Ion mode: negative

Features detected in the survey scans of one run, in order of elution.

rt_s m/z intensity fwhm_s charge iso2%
867 144.921 3.3e1 8 - -
867 637.167 6.2e0 4 - -
868 114.938 2.7e1 11 - -
868 293.183 2.0e1 6 - -
868 339.209 7.8e0 4 - -
868 178.874 5.1e0 4 - -
869 234.825 1.3e1 4 - -
869 125.929 3.8e1 3 - -
870 421.231 1.9e1 8 - -
870 128.927 9.1e0 10 - -
870 125.932 3.2e1 7 - -
870 101.935 1.9e1 10 - -
870 172.830 1.4e1 3 - -
871 775.501 9.2e0 4 - -
872 496.733 9.1e0 7 - -
872 200.859 3.2e1 17 - -
872 692.526 1.8e1 6 - -
873 216.856 1.5e1 4 - -
873 210.823 6.1e0 3 - -
873 136.894 2.4e1 5 - -
873 123.907 1.3e1 4 - -
874 146.925 8.7e0 6 - -
874 326.188 1.1e1 6 - -
874 171.871 6.0e0 3 - -
875 172.864 1.5e1 5 - -
875 170.836 9.1e0 7 - -
875 112.985 1.7e1 12 - -
876 485.290 2.9e1 4 - -
876 153.880 7.7e0 4 - -
876 655.432 3.2e1 8 - -
876 691.539 2.9e1 7 1 -
876 713.212 1.2e1 8 - -
877 447.258 2.0e1 5 - -
877 458.793 4.1e0 4 - -
877 197.855 1.0e1 6 - -
877 1047.262 5.1e0 4 - -
878 325.184 3.8e1 5 - -
878 113.930 2.1e1 5 - -
878 137.011 1.3e1 9 - -
878 118.903 9.0e0 4 - -
879 136.895 2.9e1 6 - -
879 793.482 1.4e1 3 - -
880 406.277 2.0e1 7 - -
880 125.897 1.1e1 7 - -
881 691.547 2.8e1 4 - -
881 126.932 1.0e1 4 - -
881 125.876 4.1e0 3 - -
882 681.311 2.5e1 8 - -
882 113.929 2.3e1 6 - -
882 409.249 2.1e1 8 - -
882 183.859 1.4e1 4 - -
882 270.865 1.1e1 10 - -
882 142.941 1.1e1 4 - -
882 172.832 9.2e0 4 - -
882 274.795 9.2e0 6 - -
882 722.533 5.1e0 5 - -
883 174.866 2.9e1 19 - -
883 326.189 7.1e0 4 - -
883 102.935 2.1e1 7 - -
883 137.006 1.1e1 5 - -
883 128.932 1.0e1 10 - -
884 421.234 1.7e1 6 - -
884 201.860 1.6e1 5 - -
884 234.826 1.1e1 6 - -
884 775.466 1.0e1 5 - -
885 216.858 1.8e1 5 - -
885 691.534 3.2e1 6 - -
885 101.933 2.3e1 9 - -
885 137.012 1.5e1 6 - -
885 102.953 1.3e1 7 - -
885 215.861 7.1e0 5 - -
886 409.257 1.7e1 6 - -
887 486.294 1.2e1 4 - -
887 420.789 7.1e0 5 - -
887 169.880 9.1e0 5 - -
888 200.858 4.3e1 13 - -
888 293.182 3.5e1 16 - -
889 485.284 2.6e1 9 - -
889 158.942 8.0e0 6 - -
889 187.859 7.1e0 3 - -
889 637.159 1.0e1 6 - -
890 102.946 2.2e1 7 - -
890 101.929 1.7e1 4 - -
891 485.297 2.9e1 3 - -
892 183.854 1.2e1 4 - -
892 995.559 4.6e1 2 - -
892 112.986 2.0e1 9 - -
892 197.852 1.1e1 5 - -
892 283.784 9.9e0 5 - -
893 216.854 2.1e1 5 - -
893 713.538 7.1e0 4 - -
893 114.937 2.7e1 6 - -
893 153.866 7.1e0 5 - -
894 101.932 2.4e1 3 - -
894 135.898 1.1e1 4 - -
894 795.452 2.2e1 2 - -
895 421.223 2.0e1 4 - -
895 146.941 8.1e0 5 - -
896 995.578 4.3e1 4 - -
896 136.896 3.6e1 5 - -
896 486.281 1.3e1 3 - -
896 128.930 9.1e0 7 - -
896 112.989 2.0e1 3 - -
897 113.929 2.5e1 13 - -
897 170.839 1.2e1 3 - -
897 136.892 2.9e1 5 - -
897 120.904 5.1e0 4 - -
898 200.857 4.3e1 8 - -
898 135.894 1.3e1 5 - -
900 293.181 4.0e1 6 - -
900 325.186 3.6e1 3 - -
900 123.902 1.1e1 6 - -
900 174.870 3.3e1 12 - -
900 274.802 1.8e1 2 - -
901 216.856 3.2e1 3 - -
901 861.398 1.5e1 3 - -
901 172.868 1.5e1 3 - -
901 176.865 1.3e1 8 - -
901 699.590 8.2e0 5 - -
901 814.440 1.1e1 5 - -
902 145.929 1.4e1 8 - -
902 234.823 1.2e1 4 - -
903 325.193 3.7e1 3 - -
903 189.857 1.3e1 4 - -
903 835.398 8.1e0 3 - -
903 713.189 2.1e1 4 - -
904 176.862 1.0e1 3 - -
904 123.904 1.4e1 3 - -
905 153.872 9.1e0 4 - -
905 172.872 2.6e1 7 - -
905 201.854 2.4e1 5 - -
906 823.487 4.0e1 8 - -
906 421.241 2.7e1 5 - -
906 272.791 2.7e1 10 - -
906 447.249 1.0e1 7 - -
906 127.934 8.3e0 4 - -
907 821.488 4.1e1 6 - -
907 136.893 3.6e1 6 - -
907 815.406 2.2e1 4 - -
908 101.936 2.7e1 9 - -
908 126.933 1.1e1 10 - -
908 485.286 4.1e1 12 1 -
908 197.863 1.7e1 4 - -
908 241.801 1.3e1 9 - -
909 779.496 2.7e1 4 - -
909 761.495 4.4e1 4 - -
909 174.864 3.0e1 5 - -
909 113.925 2.3e1 5 - -
909 183.857 1.6e1 11 - -
909 198.865 1.6e1 3 - -
910 272.792 2.5e1 4 - -
910 128.933 8.4e0 5 - -
910 197.857 2.0e1 6 - -
910 234.828 1.8e1 5 - -
910 217.861 1.7e1 3 - -
910 125.896 1.2e1 5 - -
911 112.987 3.0e1 19 - -
911 851.507 1.4e1 4 - -
911 998.566 9.2e0 3 - -
911 201.859 2.5e1 4 - -
911 396.269 1.6e1 4 - -
912 273.790 1.2e1 3 - -
912 170.877 8.0e0 4 - -
913 681.534 1.8e1 3 - -
913 407.268 1.6e1 7 - -
913 190.857 1.1e1 5 - -
913 118.928 3.0e1 10 - -
913 376.710 1.0e1 3 - -
914 645.545 2.8e1 5 - -
914 176.865 1.4e1 9 - -
914 201.862 2.7e1 4 - -
916 293.180 4.3e1 11 - -
916 283.783 1.7e1 6 - -
916 101.932 3.8e1 20 - -
917 294.184 1.2e1 4 - -
918 647.549 1.2e1 5 - -
918 300.880 1.1e1 5 - -
918 272.796 4.1e1 4 - -
919 299.787 2.5e1 3 - -
919 290.784 1.9e1 5 - -
919 273.790 1.3e1 4 - -
919 692.546 3.9e1 13 - -
919 325.187 3.7e1 5 - -
919 287.776 1.7e1 3 - -
920 760.471 4.3e1 3 - -
920 293.185 4.3e1 3 - -
920 201.856 3.2e1 5 - -
920 485.292 3.0e1 3 - -
920 823.476 1.9e1 5 - -
920 267.799 1.6e1 5 - -
920 183.857 1.5e1 4 - -
921 713.199 2.3e1 9 - -
921 477.198 1.1e1 4 - -
921 293.180 4.1e1 4 - -
921 274.793 4.0e1 8 - -
921 189.859 1.7e1 5 - -
922 174.868 3.0e1 22 - -
922 693.542 2.9e1 7 - -
922 263.168 1.5e1 4 - -
923 406.272 3.7e1 20 - -
